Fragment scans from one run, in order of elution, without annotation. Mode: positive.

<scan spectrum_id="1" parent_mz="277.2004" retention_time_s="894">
<masses>67.053 69.068 79.055 81.071 91.054 93.070 95.085 107.085 121.100 135.119</masses>
<heights>11 12 52 18 14 100 14 33 19 18</heights>
</scan>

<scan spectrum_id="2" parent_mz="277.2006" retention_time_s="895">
<masses>69.069 79.054 81.069 91.054 93.069 95.083 105.069 107.085 121.100 135.119</masses>
<heights>18 44 26 21 100 13 16 24 33 13</heights>
</scan>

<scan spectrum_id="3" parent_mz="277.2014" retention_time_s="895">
<masses>67.053 79.055 81.070 91.055 93.070 95.085 105.068 107.086 121.101 135.118</masses>
<heights>13 55 25 28 100 22 22 46 35 16</heights>
</scan>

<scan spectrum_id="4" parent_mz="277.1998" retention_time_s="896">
<masses>67.054 69.069 79.054 81.068 91.055 93.069 95.088 107.085 121.100 135.116</masses>
<heights>20 16 52 27 31 100 19 38 36 19</heights>
</scan>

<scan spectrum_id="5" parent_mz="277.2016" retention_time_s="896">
<masses>67.053 77.037 79.054 81.070 91.054 93.070 95.085 107.085 121.104 135.117</masses>
<heights>12 12 61 20 26 100 16 42 20 17</heights>
</scan>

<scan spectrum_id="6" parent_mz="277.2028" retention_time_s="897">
<masses>67.054 77.038 79.054 81.070 91.055 93.070 95.086 107.087 121.098 135.117</masses>
<heights>15 20 69 25 27 100 23 46 40 28</heights>
</scan>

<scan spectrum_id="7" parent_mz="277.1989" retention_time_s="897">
<masses>67.054 77.038 79.054 81.069 91.054 93.070 95.085 107.086 121.102 135.117</masses>
<heights>25 18 96 25 34 100 24 49 29 23</heights>
</scan>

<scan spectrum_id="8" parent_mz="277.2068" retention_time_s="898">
<masses>69.067 77.040 79.054 81.070 91.056 93.069 95.085 107.087 121.100 135.116</masses>
<heights>12 14 55 19 12 100 15 39 26 33</heights>
</scan>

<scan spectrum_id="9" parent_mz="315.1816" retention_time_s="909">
<masses>109.101 129.070 131.085 143.084 145.102 157.099 175.076 187.073 189.092 201.091</masses>
<heights>25 59 55 58 46 44 100 30 29 49</heights>
</scan>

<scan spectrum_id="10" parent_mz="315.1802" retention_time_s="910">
<masses>109.100 129.071 131.086 143.086 145.102 157.102 159.080 175.075 189.089 201.095</masses>
<heights>46 68 47 74 61 38 28 100 61 45</heights>
</scan>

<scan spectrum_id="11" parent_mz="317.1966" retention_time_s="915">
<masses>161.096 187.111 187.145 201.124 215.145 229.158 243.211 271.206 272.210 299.198</masses>
<heights>100 29 25 28 46 79 88 71 32 24</heights>
</scan>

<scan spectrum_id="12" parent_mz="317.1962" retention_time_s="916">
<masses>161.095 173.099 173.128 187.109 201.127 215.144 229.159 243.210 244.213 271.205</masses>
<heights>86 26 20 20 22 53 69 100 23 64</heights>
</scan>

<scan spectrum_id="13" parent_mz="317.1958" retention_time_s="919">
<masses>159.079 161.096 173.096 173.127 187.113 215.141 229.158 243.210 244.213 271.206</masses>
<heights>32 88 36 28 27 67 95 100 33 88</heights>
</scan>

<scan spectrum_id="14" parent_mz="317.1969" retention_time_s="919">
<masses>161.096 173.096 187.109 187.148 215.143 229.160 243.210 244.213 253.193 271.206</masses>
<heights>74 35 33 32 52 83 100 31 26 92</heights>
</scan>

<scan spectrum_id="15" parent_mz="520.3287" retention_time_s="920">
<masses>104.108 105.116 184.075 185.084 258.106 502.341 520.332</masses>
<heights>53 6 100 6 8 8 31</heights>
</scan>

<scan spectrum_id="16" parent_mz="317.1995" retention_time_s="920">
<masses>159.078 161.096 173.097 187.111 191.107 215.147 229.158 243.212 253.196 271.206</masses>
<heights>39 94 45 28 33 49 88 100 27 89</heights>
</scan>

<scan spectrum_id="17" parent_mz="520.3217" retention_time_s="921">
<masses>104.107 105.110 125.002 184.072 185.076 337.257 361.128 502.329</masses>
<heights>44 12 5 100 13 5 3 4</heights>
</scan>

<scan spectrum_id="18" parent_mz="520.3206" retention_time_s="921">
<masses>86.098 104.107 105.109 125.001 145.090 161.146 184.074 185.079 258.132 502.331</masses>
<heights>4 68 3 2 3 2 100 3 3 7</heights>
</scan>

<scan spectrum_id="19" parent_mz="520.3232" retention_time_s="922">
<masses>86.093 104.107 105.108 184.074 185.077 227.144 258.110 337.266 502.323 503.341</masses>
<heights>4 67 3 100 6 3 5 4 5 4</heights>
</scan>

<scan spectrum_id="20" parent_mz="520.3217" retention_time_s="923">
<masses>86.096 104.107 105.107 184.073 185.077 258.107 337.278 502.328 518.305</masses>
<heights>10 84 9 100 5 6 2 8 3</heights>
</scan>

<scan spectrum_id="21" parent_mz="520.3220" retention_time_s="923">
<masses>86.097 104.106 105.110 184.074 185.080 258.111 337.264 502.341 502.401 503.342</masses>
<heights>6 82 4 100 3 2 3 5 3 5</heights>
</scan>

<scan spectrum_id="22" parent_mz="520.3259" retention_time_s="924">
<masses>71.070 86.097 104.107 105.109 184.074 185.076 258.108 502.324</masses>
<heights>3 6 78 6 100 8 7 5</heights>
</scan>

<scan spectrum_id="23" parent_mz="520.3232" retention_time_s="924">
<masses>86.095 104.107 105.108 184.073 185.080 258.102 337.283 502.327 503.322</masses>
<heights>6 69 5 100 6 4 3 6 3</heights>
</scan>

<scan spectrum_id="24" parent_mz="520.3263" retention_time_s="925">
<masses>86.096 104.108 105.112 125.000 184.073 184.157 185.075 502.324</masses>
<heights>6 69 4 2 100 2 9 6</heights>
</scan>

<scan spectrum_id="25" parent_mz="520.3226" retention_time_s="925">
<masses>86.095 104.107 105.108 124.993 184.073 185.075 258.103 502.339</masses>
<heights>5 73 3 3 100 8 3 6</heights>
</scan>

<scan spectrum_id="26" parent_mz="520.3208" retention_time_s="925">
<masses>104.108 105.110 125.001 184.074 185.079 337.278 502.323 502.401</masses>
<heights>75 3 2 100 7 2 7 3</heights>
</scan>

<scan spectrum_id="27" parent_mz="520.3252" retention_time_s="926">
<masses>86.097 104.107 105.111 184.073 185.072 258.105 337.270 502.333 502.403 503.321</masses>
<heights>4 92 3 100 7 5 2 4 2 4</heights>
</scan>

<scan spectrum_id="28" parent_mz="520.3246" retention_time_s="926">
<masses>86.097 104.107 105.112 184.073 185.077 258.101 502.329</masses>
<heights>4 73 6 100 7 3 6</heights>
</scan>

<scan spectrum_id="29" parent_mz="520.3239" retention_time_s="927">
<masses>60.082 86.096 104.107 105.109 184.074 185.074 258.114 502.337 503.335</masses>
<heights>2 6 69 3 100 5 4 6 2</heights>
</scan>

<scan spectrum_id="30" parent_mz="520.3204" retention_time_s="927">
<masses>86.098 104.107 105.108 125.001 184.074 185.078 258.104 502.327 502.400 503.322</masses>
<heights>5 71 4 4 100 7 4 6 4 3</heights>
</scan>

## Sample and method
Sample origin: Eremophila neglecta
Acquired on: micrOTOF-Q II
Material: leaf extract
Setting: eremean
Phylogenetic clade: h
Title: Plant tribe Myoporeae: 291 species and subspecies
